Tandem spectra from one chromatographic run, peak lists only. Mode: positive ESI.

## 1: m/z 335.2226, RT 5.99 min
# over 60%
151.0802
# 5 to 25%
95.0926 105.0749 109.1054 123.0857 191.1089 333.2080 335.2225
# up to 5%
159.1264 177.0939

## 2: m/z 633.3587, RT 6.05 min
# over 60%
633.3578
# 25 to 60%
563.3746
# 5 to 25%
85.0351 130.0917 144.1064 274.1144 411.2562 536.2420 548.3516 564.3792

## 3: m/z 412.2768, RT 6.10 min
# over 60%
357.2818
# 5 to 25%
95.0915 109.1070 135.1214 147.1214 149.1377 161.1382 215.1829 358.2866 395.2292

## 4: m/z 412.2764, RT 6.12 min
# over 60%
357.2813
# 5 to 25%
107.0904 133.1070 135.1215 147.1216 161.1378 175.1532 215.1831 358.2850 395.2294

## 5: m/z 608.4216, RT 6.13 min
# over 60%
357.2820
# 25 to 60%
358.2852 447.2443 449.2596
# 5 to 25%
410.2612 429.2349 431.2487 448.2472 450.2629 467.2704

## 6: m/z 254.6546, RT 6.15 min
# over 60%
93.0761 95.0916 105.0755 107.0909 119.0911 170.0838 199.0681 203.0627 217.0783 225.1364

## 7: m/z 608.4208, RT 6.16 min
# over 60%
357.2818
# 25 to 60%
358.2851 447.2444 449.2593
# 5 to 25%
429.2346 431.2485 448.2473 450.2639 465.2538 467.2704

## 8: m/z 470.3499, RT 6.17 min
# over 60%
470.3510
# 25 to 60%
85.0344 277.2197
# 5 to 25%
121.1067 135.1220 144.1073 147.1219 278.2257 361.2381 379.2502

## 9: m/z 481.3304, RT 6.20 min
# over 60%
481.3303
# 25 to 60%
306.2825
# 5 to 25%
307.2856 397.2736
# up to 5%
149.1004 341.2098 398.2788 432.2550 437.2670 450.2636

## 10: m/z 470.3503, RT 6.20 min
# over 60%
470.3496
# 25 to 60%
85.0342 277.2197
# 5 to 25%
121.1068 135.1223 144.1064 149.1372 259.2090 361.2380 379.2512

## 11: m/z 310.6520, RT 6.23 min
# over 60%
266.0371
# 25 to 60%
220.0324 230.0174 238.0429 240.0581 248.0271
# 5 to 25%
186.0263 202.0212 204.0380 222.0458

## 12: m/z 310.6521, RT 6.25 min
# over 60%
266.0376
# 25 to 60%
220.0334 230.0160 238.0426 248.0266
# 5 to 25%
123.0490 202.0210 204.0379 222.0484 240.0595

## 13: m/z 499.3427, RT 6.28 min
# over 60%
499.3417
# 25 to 60%
497.3221
# 5 to 25%
461.2924 497.8062
# up to 5%
195.0092 333.2458 355.2281 461.7917 479.3177 496.3129

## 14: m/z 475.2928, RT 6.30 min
# over 60%
306.2840 475.2938
# 25 to 60%
149.1011 449.2575
# 5 to 25%
131.0767 189.1323 431.2519 439.2831 439.7824 467.2672

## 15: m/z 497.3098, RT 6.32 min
# over 60%
497.3127
# 25 to 60%
461.2940
# 5 to 25%
184.0767 201.1013 461.7960 462.2984 495.3069
# up to 5%
259.1431 333.2462 479.3186

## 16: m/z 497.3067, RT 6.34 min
# over 60%
461.2938 495.3096
# 25 to 60%
184.0782 230.1201 333.2434 461.7951 462.2954 479.3149
# 5 to 25%
337.2749 457.2412

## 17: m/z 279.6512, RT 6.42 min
# over 60%
104.1125 184.0779
# 25 to 60%
112.9960 125.0049 136.9366 154.9468 198.9726
# 5 to 25%
131.0068 162.9523 216.9838

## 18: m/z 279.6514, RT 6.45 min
# over 60%
184.0783
# 25 to 60%
104.1122 112.9958 125.0054 131.0067
# 5 to 25%
86.1017 136.9368 149.0175 154.9466 180.9630

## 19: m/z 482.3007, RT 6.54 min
# over 60%
482.2992
# 25 to 60%
308.2989 446.2892
# 5 to 25%
131.0757 149.1021 189.1317 201.1009 309.3046 446.7891 447.2958

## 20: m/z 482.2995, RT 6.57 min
# over 60%
482.3000
# 25 to 60%
308.2995
# 5 to 25%
131.0764 149.1017 201.0987 309.3020 446.2909 446.7897
# up to 5%
447.2899 479.2750

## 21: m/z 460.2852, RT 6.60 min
# over 60%
151.0801 460.2849
# 25 to 60%
149.1010
# 5 to 25%
135.1194 145.1056 189.1313 191.1110 192.1174 203.1448 205.1260

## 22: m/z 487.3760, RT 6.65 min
# over 60%
484.3492 487.3765
# 25 to 60%
485.3514
# 5 to 25%
423.3279 441.3365
# up to 5%
89.0666 147.1196 157.1041 161.1376 187.1502

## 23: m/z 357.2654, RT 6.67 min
# over 60%
357.2629
# 5 to 25%
95.0923 149.1048 165.0969 311.1936 329.2028
# up to 5%
107.0905 121.1024 123.0490 133.1045

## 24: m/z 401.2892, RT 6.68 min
# over 60%
401.2899
# 5 to 25%
135.1211 145.1067 147.1217 159.1220 161.1381 173.1382 201.1680 213.1667 383.3339

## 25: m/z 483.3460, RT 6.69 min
# over 60%
483.3466
# 5 to 25%
481.3299
# up to 5%
184.0788 232.1528 308.3014 309.3026 313.2745 339.2888 463.2791 480.3188

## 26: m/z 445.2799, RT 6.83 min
# over 60%
445.2791
# 25 to 60%
149.1017 409.2709
# 5 to 25%
109.1063 161.1376 165.0938 174.0972 189.1304 201.0996 230.1210

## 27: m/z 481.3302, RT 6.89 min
# over 60%
481.3314
# 5 to 25%
104.1121 184.0789 187.0412 293.2750 317.2469 318.2507
# up to 5%
124.0811 337.2113 355.2159

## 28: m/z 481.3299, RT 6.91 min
# over 60%
481.3307
# 5 to 25%
104.1123 184.0776 187.0415 317.2480
# up to 5%
124.0801 293.2749 318.2532 337.2068 355.2179

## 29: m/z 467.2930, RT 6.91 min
# over 60%
467.2948
# 5 to 25%
149.1001 189.1306 438.2856 465.2992
# up to 5%
121.1036 133.1075 292.2994 331.1768 411.3365

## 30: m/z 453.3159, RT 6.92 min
# over 60%
453.3145
# 5 to 25%
115.0412 137.0639 149.0987 165.0940 389.2211
# up to 5%
107.0912 123.1239 317.2508 451.2789

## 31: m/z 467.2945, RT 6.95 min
# over 60%
467.2930
# 5 to 25%
149.1020 189.1316 331.1763 465.2987
# up to 5%
150.1037 389.2121 438.2874 447.2592 464.2811

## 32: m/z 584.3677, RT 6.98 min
# over 60%
584.3660
# 25 to 60%
548.3558
# 5 to 25%
131.0755 548.8578 549.3608
# up to 5%
103.0809 141.0234 230.1189 369.3536 549.8611

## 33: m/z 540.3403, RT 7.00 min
# over 60%
540.3401
# 25 to 60%
504.3291
# 5 to 25%
131.0750 504.8313 505.3317
# up to 5%
103.0797 117.0958 230.1236 259.1381 505.8346

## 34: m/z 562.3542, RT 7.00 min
# over 60%
562.3542
# 25 to 60%
526.3438
# 5 to 25%
131.0753 526.8454
# up to 5%
103.0813 201.1006 230.1209 259.1414 367.3375 527.3448

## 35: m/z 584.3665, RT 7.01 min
# over 60%
584.3665
# 5 to 25%
131.0751 548.3563 548.8557 549.3593
# up to 5%
133.0894 141.0234 230.1196 259.1416 391.3246

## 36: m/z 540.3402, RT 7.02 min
# over 60%
540.3395
# 5 to 25%
131.0760 504.3276 504.8329
# up to 5%
103.0803 117.0971 175.1376 201.1035 259.1403 505.3352

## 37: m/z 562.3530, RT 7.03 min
# over 60%
562.3541
# 5 to 25%
131.0755 526.3436 526.8462
# up to 5%
117.0976 175.1363 259.1448 367.3407 527.3469 533.3589

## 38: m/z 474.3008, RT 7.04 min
# over 60%
474.3009
# 25 to 60%
438.2917
# 5 to 25%
131.0742 438.7942 439.2943
# up to 5%
149.1019 165.0929 174.0942 181.0849 201.0993

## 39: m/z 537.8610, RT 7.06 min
# over 60%
504.3295 504.8292
# 25 to 60%
117.0956 131.0751 175.1393 361.1855 511.3350 535.3123
# 5 to 25%
184.0752 419.2277

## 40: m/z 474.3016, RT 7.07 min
# over 60%
474.3016
# 25 to 60%
438.2907
# 5 to 25%
438.7919 439.2964
# up to 5%
131.0739 165.0969 181.0855 201.0997 230.1206 259.1418

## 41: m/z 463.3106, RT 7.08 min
# over 60%
151.0801
# 25 to 60%
131.0751
# 5 to 25%
145.1057 149.0971 175.1512 403.2381 433.2653 451.2754 460.3337 461.2710

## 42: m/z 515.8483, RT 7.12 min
# over 60%
482.3183 513.3539
# 25 to 60%
131.0761 184.0778 433.2389 489.3258 491.2904 513.3168 514.2650 514.3298

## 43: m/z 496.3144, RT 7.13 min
# over 60%
496.3151
# up to 5%
116.0761 155.0154 184.0769 389.2181 447.2561 460.3040 467.3099 467.8115 494.3454

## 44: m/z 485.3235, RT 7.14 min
# over 60%
482.3365 483.3452
# 25 to 60%
149.1022 389.2177 443.3481 447.2511 482.2926
# 5 to 25%
117.0979 331.1770 431.3342

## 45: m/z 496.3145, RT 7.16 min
# over 60%
496.3142
# up to 5%
98.9902 147.1207 155.0172 184.0776 389.2210 447.2618 467.3147 467.8125 493.2929

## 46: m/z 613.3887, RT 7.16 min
# over 60%
613.3865
# 25 to 60%
577.3774
# 5 to 25%
131.0757 577.8777 578.3798
# up to 5%
103.0817 201.1000 230.1186 441.3325 578.8821

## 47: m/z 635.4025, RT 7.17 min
# over 60%
635.3998
# 5 to 25%
131.0753 599.3860 599.8892 600.3945
# up to 5%
103.0815 230.1201 259.1434 357.2390 632.4608

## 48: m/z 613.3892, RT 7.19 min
# over 60%
613.3878
# 5 to 25%
131.0762 577.3751 577.8813
# up to 5%
103.0813 175.1351 230.1212 259.1467 578.3808 578.8840

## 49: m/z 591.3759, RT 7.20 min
# over 60%
591.3743
# 25 to 60%
555.3644
# 5 to 25%
131.0748 555.8669 556.3698
# up to 5%
175.1359 201.1024 230.1231 556.8654 589.3834

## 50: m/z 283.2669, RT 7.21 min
# over 60%
81.0758 83.0919 93.0758 95.0912 107.0911 121.1064 135.1219 149.1382
# 25 to 60%
97.0705 97.1062

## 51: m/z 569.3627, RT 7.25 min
# over 60%
569.3615
# 5 to 25%
533.3505 533.8553
# up to 5%
103.0811 117.0960 131.0770 165.0957 534.3528 540.3625 540.8596

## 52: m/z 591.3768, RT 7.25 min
# over 60%
591.3743
# 5 to 25%
151.0799 555.3657 555.8654
# up to 5%
117.0959 131.0768 175.0791 175.1403 191.1106 556.3640

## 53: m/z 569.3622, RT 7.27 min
# over 60%
569.3618
# 5 to 25%
533.3533
# up to 5%
103.0443 117.0966 131.0751 175.1391 533.8546 534.3531 540.3571 540.8604

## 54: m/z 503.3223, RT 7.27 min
# over 60%
503.3224
# 25 to 60%
467.3114
# 5 to 25%
131.0748 467.8138 468.3152
# up to 5%
103.0812 461.2656 468.8155 501.3192 501.3559

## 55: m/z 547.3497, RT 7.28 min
# over 60%
547.3480
# 5 to 25%
511.3381 511.8395
# up to 5%
117.0969 131.0752 175.1393 487.2809 505.3242 518.3466 545.3575

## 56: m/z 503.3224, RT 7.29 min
# over 60%
503.3224
# 25 to 60%
467.3138 467.8148
# 5 to 25%
131.0767 468.3114
# up to 5%
122.0317 201.1030 230.1198 468.8160 501.3544

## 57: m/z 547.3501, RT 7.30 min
# over 60%
547.3497
# up to 5%
117.0952 175.1369 487.2825 491.2902 511.3386 511.8370 518.3453 518.8496 523.3304

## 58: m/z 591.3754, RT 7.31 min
# over 60%
591.3761
# up to 5%
103.0441 117.0959 131.0740 151.0801 175.1386 405.2100 555.3666 555.8693 562.3715

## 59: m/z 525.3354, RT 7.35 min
# over 60%
525.3366
# 25 to 60%
184.0780
# 5 to 25%
104.1125
# up to 5%
175.1379 185.0814 341.3072 489.3258 496.3293 496.8383 506.3624

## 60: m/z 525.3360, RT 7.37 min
# over 60%
525.3361
# 5 to 25%
104.1127 184.0771 496.3366
# up to 5%
117.0970 185.0802 341.3076 389.2178 447.2574 506.3677

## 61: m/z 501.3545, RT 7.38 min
# over 60%
501.3572
# 25 to 60%
467.3112
# 5 to 25%
131.0748 467.8134 499.3784
# up to 5%
87.0482 230.1217 468.3242 498.3716 499.2909

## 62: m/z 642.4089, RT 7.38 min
# over 60%
642.4091
# 25 to 60%
469.3677 606.3986
# 5 to 25%
131.0761 165.0959 470.3701 606.8983 607.4019
# up to 5%
199.0276 327.1826

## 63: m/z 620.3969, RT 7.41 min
# over 60%
620.3952
# 5 to 25%
131.0759 584.3849 584.8890 585.3884
# up to 5%
103.0810 117.0962 189.1156 353.2065 371.2136

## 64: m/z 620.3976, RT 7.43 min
# over 60%
620.3983
# 5 to 25%
131.0751 584.3887 584.8868
# up to 5%
103.0805 117.0970 230.1234 353.2065 585.3871 585.8914

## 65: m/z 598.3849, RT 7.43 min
# over 60%
598.3821
# 5 to 25%
131.0755 562.3724 562.8738 563.3771
# up to 5%
103.0811 117.0963 175.1358 279.2341 563.8782

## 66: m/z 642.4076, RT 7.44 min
# over 60%
642.4099
# 5 to 25%
131.0757 165.0950 469.3688 606.4006 606.8981
# up to 5%
117.0964 199.0255 470.3708 607.9065

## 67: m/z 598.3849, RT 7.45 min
# over 60%
598.3824
# 5 to 25%
131.0754 562.3721 562.8751
# up to 5%
103.0811 117.0966 175.1366 563.3686 569.3788 569.8837

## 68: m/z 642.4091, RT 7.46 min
# over 60%
642.4078
# 5 to 25%
165.0962 469.3668 606.4000 606.9024
# up to 5%
117.0962 131.0757 175.1389 391.1999 470.3714

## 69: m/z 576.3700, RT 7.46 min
# over 60%
576.3694
# 5 to 25%
131.0759 540.3574 540.8610
# up to 5%
103.0807 117.0976 175.1375 259.1428 541.3626 573.3737

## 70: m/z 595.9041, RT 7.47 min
# over 60%
131.0753 562.3716
# 25 to 60%
117.0953 175.1398 562.8724 563.3687
# 5 to 25%
103.0456 103.0807 233.1761 569.3770

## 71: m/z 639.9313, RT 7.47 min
# over 60%
117.0958 165.0957 175.1384 606.9025 636.4185
# 25 to 60%
131.0764 233.1776 606.3979 613.4088 636.9266

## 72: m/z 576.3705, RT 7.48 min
# over 60%
576.3688
# 5 to 25%
540.3580 540.8616
# up to 5%
103.0424 117.0967 131.0754 175.1356 313.1973 371.2466 541.3627

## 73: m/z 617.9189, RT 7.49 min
# over 60%
117.0958 584.3842
# 25 to 60%
87.0499 103.0445 131.0763 175.1375 233.1796 405.2129 584.8846 591.3929

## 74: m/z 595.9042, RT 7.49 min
# over 60%
117.0959 175.1379 562.3732
# 25 to 60%
103.0443 131.0757 419.2279 562.8735 569.3824 569.8793 593.3534

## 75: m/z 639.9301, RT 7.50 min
# over 60%
165.0957 636.4254
# 25 to 60%
117.0955 131.0751 175.1361 233.1778 606.3939 606.8956 613.4032 636.9202

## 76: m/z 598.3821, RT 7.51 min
# over 60%
598.3819
# up to 5%
117.0965 131.0759 175.1373 477.2690 562.3721 562.8749 563.3726 569.3840 569.8799

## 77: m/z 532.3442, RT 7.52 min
# over 60%
532.3421
# 25 to 60%
496.3316 496.8358
# 5 to 25%
131.0757 497.3361
# up to 5%
117.0954 175.1368 371.2426 497.8321 505.3347

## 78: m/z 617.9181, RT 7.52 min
# over 60%
117.0960 584.3820
# 25 to 60%
131.0747 175.1377 233.1791 347.1721 405.2119 584.8870 591.3906 614.9118

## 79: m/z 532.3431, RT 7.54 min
# over 60%
532.3429
# 25 to 60%
496.3322
# 5 to 25%
131.0757 496.8349 497.3351
# up to 5%
117.0955 201.1000 230.1187 331.2095 447.2905

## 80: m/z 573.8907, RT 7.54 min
# over 60%
103.0448 117.0949 175.1381 375.2036 433.2442 540.3563 547.3699
# 25 to 60%
491.2855 547.8679 549.3233

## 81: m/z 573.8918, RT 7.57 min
# over 60%
117.0963 540.3544 547.3692
# 25 to 60%
103.0433 175.1396 317.1619 375.1983 433.2451 491.2835 547.8686

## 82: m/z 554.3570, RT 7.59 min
# over 60%
554.3568
# 5 to 25%
525.3526
# up to 5%
87.0489 117.0967 131.0767 145.0913 313.2053 389.2126 518.3489 525.8597

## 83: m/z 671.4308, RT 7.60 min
# over 60%
671.4310
# 5 to 25%
131.0759 635.4194 635.9206 636.4225
# up to 5%
117.0960 189.1165 259.1408 403.2344 636.9280

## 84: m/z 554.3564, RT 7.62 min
# over 60%
554.3568
# 5 to 25%
525.3533
# up to 5%
117.0602 117.0962 331.1793 389.2145 447.2664 505.3042 518.8466 525.8556

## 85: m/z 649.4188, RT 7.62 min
# over 60%
649.4181
# 5 to 25%
131.0755 613.4067 613.9089 614.4058
# up to 5%
103.0812 117.0959 189.1196 646.3859 647.4492

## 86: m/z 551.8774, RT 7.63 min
# over 60%
389.2188 525.3531 525.8578
# 25 to 60%
117.0586 117.0963 175.1391 389.2495 447.2632 505.3019 518.3408

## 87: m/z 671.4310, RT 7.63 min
# over 60%
671.4312
# 5 to 25%
117.0959 131.0760 635.4197 635.9221
# up to 5%
103.0806 175.1374 189.1163 233.1806 636.4247

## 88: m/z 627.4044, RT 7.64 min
# over 60%
627.4033
# 5 to 25%
131.0751 591.3965 591.8974 592.3985
# up to 5%
117.0944 132.0776 175.1385 247.1511 592.9018

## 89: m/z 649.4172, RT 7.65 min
# over 60%
649.4166
# 5 to 25%
131.0760 613.4074 613.9088
# up to 5%
103.0808 117.0953 175.1377 335.2569 614.4097 647.4501

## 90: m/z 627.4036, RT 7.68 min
# over 60%
627.4026
# 5 to 25%
591.3933
# up to 5%
103.0452 117.0960 131.0741 175.1369 233.1767 317.1819 335.1935 591.8933

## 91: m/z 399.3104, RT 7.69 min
# over 60%
399.3099
# 5 to 25%
123.0453 147.1220 175.0189 337.2093
# up to 5%
109.1081 397.2328

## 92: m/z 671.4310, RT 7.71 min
# over 60%
671.4294
# up to 5%
117.0963 131.0760 157.1081 175.1371 348.2913 507.2817 623.3640 635.9180 642.4274

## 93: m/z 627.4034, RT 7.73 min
# over 60%
627.4032
# up to 5%
103.0447 117.0960 175.1383 233.1793 361.1903 419.2280 535.3105 598.3978 598.9021

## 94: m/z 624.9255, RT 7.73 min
# over 60%
117.0956 175.1371 622.0335
# 25 to 60%
157.1254 233.1773 419.2272 593.3536 598.4010 598.8990 621.4197

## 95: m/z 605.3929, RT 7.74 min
# over 60%
605.3906
# 5 to 25%
165.0966
# up to 5%
103.0447 117.0962 175.1371 375.2007 433.2360 569.3713 569.8821 576.3894

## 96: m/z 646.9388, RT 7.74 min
# over 60%
117.0967 175.1378 471.3834
# 25 to 60%
157.1269 233.1779 335.2577 521.2987 613.4019 620.4009 643.4326

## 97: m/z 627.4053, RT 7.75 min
# over 60%
627.4039
# up to 5%
103.0453 117.0963 175.1381 361.1869 419.2305 477.2695 535.3079 598.3978 598.8980

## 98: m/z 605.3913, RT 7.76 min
# over 60%
605.3904
# 5 to 25%
165.0956
# up to 5%
103.0438 117.0957 175.1382 375.1993 389.2555 491.2844 549.3243 576.3865

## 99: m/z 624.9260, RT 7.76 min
# over 60%
117.0969 175.1365 598.4002 622.0295
# 25 to 60%
233.1760 361.1868 419.2266 477.2726 598.8969 621.4185

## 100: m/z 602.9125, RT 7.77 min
# over 60%
117.0957 175.1372 576.3928
# 25 to 60%
103.0450 165.0975 313.2048 433.2451 491.2875 549.3218 576.8875

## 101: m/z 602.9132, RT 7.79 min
# over 60%
117.0974 175.1368 576.3867
# 25 to 60%
103.0444 165.0943 375.2026 433.2417 491.2781 549.3199 576.8896

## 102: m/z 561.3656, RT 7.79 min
# over 60%
561.3647
# 25 to 60%
525.3533
# 5 to 25%
131.0739 525.8563 526.3563 558.0267 558.3583
# up to 5%
526.8569 558.6950 559.3640

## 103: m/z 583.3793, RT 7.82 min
# over 60%
583.3773
# up to 5%
117.0960 131.0761 175.1362 339.2915 389.2218 447.2587 554.3763 554.8774 563.3391

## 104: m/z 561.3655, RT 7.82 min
# over 60%
561.3643
# 25 to 60%
525.3535 525.8566
# 5 to 25%
131.0767 175.1393 526.3541 558.0219 558.3622 558.6961 559.3759

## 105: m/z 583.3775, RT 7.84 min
# over 60%
583.3765
# up to 5%
117.0960 175.1366 389.2148 447.2615 505.2964 547.3651 554.3724 554.8696 563.3444

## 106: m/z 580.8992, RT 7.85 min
# over 60%
117.0973 554.3754 554.8798
# 25 to 60%
117.0614 131.0740 175.1415 331.1776 389.2149 447.2591 563.3390

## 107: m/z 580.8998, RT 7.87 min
# over 60%
554.3704
# 25 to 60%
117.0590 117.0969 175.1389 233.1799 331.2124 389.2212 505.2970 554.8757 563.3448

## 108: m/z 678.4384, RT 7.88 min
# over 60%
678.4379
# 5 to 25%
117.0955
# up to 5%
131.0748 175.1376 186.1293 405.2064 642.4235 642.9357 643.4368 649.4445

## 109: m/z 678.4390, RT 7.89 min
# over 60%
678.4385
# 5 to 25%
117.0969
# up to 5%
103.0449 108.0927 131.0763 175.1382 233.1782 405.2133 579.3350 642.4313

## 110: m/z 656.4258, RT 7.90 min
# over 60%
656.4245
# up to 5%
103.0452 115.0807 117.0962 131.0750 175.1368 186.1297 233.1805 620.4157 620.9174

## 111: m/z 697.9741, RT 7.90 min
# over 60%
117.0961 175.1382 694.4596
# 25 to 60%
157.1093 233.1807 391.1938 681.4095 694.9647
# 5 to 25%
103.0442 449.2397

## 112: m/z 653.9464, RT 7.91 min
# over 60%
117.0956 175.1385
# 25 to 60%
131.0765 233.1777 535.3125 620.4144 651.3950
# 5 to 25%
103.0462 157.1100 650.4276

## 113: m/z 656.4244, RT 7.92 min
# over 60%
656.4241
# up to 5%
103.0446 117.0956 131.0751 175.1381 233.1780 535.3137 620.4109 627.9232 651.3956

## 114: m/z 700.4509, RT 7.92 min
# over 60%
700.4512
# 5 to 25%
117.0968
# up to 5%
175.1382 186.1281 233.1793 391.1956 447.3008 623.3632 671.4470 671.9526

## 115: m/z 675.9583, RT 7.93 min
# over 60%
117.0966 175.1373
# 25 to 60%
103.0449 108.0910 186.1279 233.1797 347.1653 463.2515 649.4375 672.4490

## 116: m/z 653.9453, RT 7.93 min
# over 60%
117.0963 175.1368
# 25 to 60%
103.0448 157.1260 361.1860 389.2527 477.2686 535.3048 627.4230 651.3886

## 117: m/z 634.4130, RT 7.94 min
# over 60%
634.4114
# 5 to 25%
117.0964
# up to 5%
99.0868 103.0450 175.1387 233.1796 375.1961 598.4026 605.4022 607.3687

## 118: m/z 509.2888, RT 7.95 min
# over 60%
509.2890
# up to 5%
507.3599

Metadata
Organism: Mus musculus
Acquired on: impact
Run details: time: day 21 post-infection; infection phase: post; method: LC-MS C18 positive ESI, maXis Impact; treatment: uninfected control; extract: 50% methanol; material: feces; latitude and longitude as deposited: 32.84 N, 117.26 W; health: healthy
